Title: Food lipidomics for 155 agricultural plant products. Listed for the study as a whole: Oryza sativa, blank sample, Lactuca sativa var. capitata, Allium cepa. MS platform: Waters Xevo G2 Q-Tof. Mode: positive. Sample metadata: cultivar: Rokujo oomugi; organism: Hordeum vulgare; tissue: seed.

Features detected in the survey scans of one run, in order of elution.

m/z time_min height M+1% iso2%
976.654 3.36 1.7e3 - -
479.449 3.36 1.1e3 - -
820.562 3.36 8.1e2 - -
513.465 3.36 7.0e2 - -
833.512 3.39 1.8e3 - -
978.749 3.39 1.1e3 51 -
826.614 3.39 8.8e2 - -
193.124 3.39 8.1e2 - -
167.031 3.39 7.1e2 - -
207.158 3.39 5.9e2 - -
665.495 3.41 1.7e3 - -
157.089 3.41 9.3e2 - -
237.148 3.41 5.8e2 - -
269.177 3.48 1.2e3 - -
255.159 3.51 1.2e3 - -
985.727 3.51 1.1e3 - -
945.725 3.51 1.0e3 - -
260.147 3.51 9.1e2 - -
568.448 3.51 8.0e2 - -
253.142 3.51 7.0e2 - -
171.100 3.51 5.9e2 - -
237.176 3.51 5.8e2 - -
478.433 3.51 5.7e2 - -
244.151 3.54 8.3e2 - -
239.130 3.54 8.1e2 - -
288.186 3.54 7.9e2 - -
157.085 3.54 7.5e2 - -
647.477 3.57 1.2e3 - -
960.737 3.57 1.2e3 - -
199.171 3.57 5.7e2 - -
830.565 3.60 2.0e3 - -
153.091 3.60 8.2e2 - -
139.052 3.60 7.1e2 - -
416.375 3.63 2.0e3 - -
228.198 3.63 1.9e3 - -
614.495 3.63 1.2e3 - -
225.113 3.63 1.2e3 - -
171.104 3.63 8.5e2 - -
141.095 3.63 6.7e2 - -
195.137 3.63 5.8e2 - -
633.530 3.66 2.0e3 - -
685.569 3.70 1.7e3 - -
978.764 3.70 9.0e2 - -
155.106 3.72 1.2e3 - -
288.179 3.72 9.4e2 - -
733.531 3.74 1.2e3 - -
999.719 3.74 9.8e2 - -
139.076 3.74 7.9e2 - -
109.101 3.74 7.2e2 - -
244.156 3.74 6.6e2 - -
306.282 3.74 5.7e2 - -
755.545 3.77 1.2e3 - -
806.551 3.77 1.2e3 - -
910.730 3.77 9.1e2 - -
964.768 3.77 6.9e2 - -
179.108 3.77 6.9e2 - -
384.353 3.77 6.8e2 - -
111.083 3.77 6.5e2 - -
671.453 3.80 1.4e3 - -
590.483 3.80 6.9e2 - -
280.162 3.80 6.0e2 - -
774.574 3.84 5.8e2 - -
665.549 3.87 1.0e3 - -
213.117 3.90 6.4e2 - -
961.751 3.93 1.1e3 - -
979.763 3.93 8.6e2 - -
1016.716 3.93 6.2e2 - -
253.140 3.93 6.0e2 - -
640.547 3.97 8.7e2 - -
193.143 3.97 7.0e2 - -
199.136 3.97 5.8e2 - -
718.532 4.00 1.9e3 - -
790.559 4.00 1.7e3 - -
707.537 4.04 2.0e3 - -
608.501 4.10 8.2e2 - -
625.526 4.10 7.1e2 - -
499.499 4.14 1.5e3 - -
141.092 4.14 1.3e3 - -
653.553 4.14 1.3e3 - -
199.093 4.14 6.0e2 - -
179.104 4.17 6.2e2 - -
692.543 4.17 5.9e2 - -
195.128 4.24 6.9e2 - -
251.190 4.27 7.5e2 - -
998.715 4.31 9.0e2 - -
213.149 4.34 6.8e2 - -
812.591 4.37 1.1e3 - -
936.752 4.37 7.1e2 - -
309.225 4.37 6.9e2 - -
205.083 4.37 6.8e2 - -
211.098 4.41 7.1e2 - -
274.165 4.41 7.0e2 - -
267.154 4.41 6.0e2 - -
185.118 4.44 8.9e2 - -
193.148 4.44 8.1e2 - -
262.165 4.44 7.9e2 - -
399.347 4.44 7.7e2 - -
909.724 4.44 7.6e2 - -
483.468 4.44 7.2e2 - -
269.248 4.44 6.4e2 - -
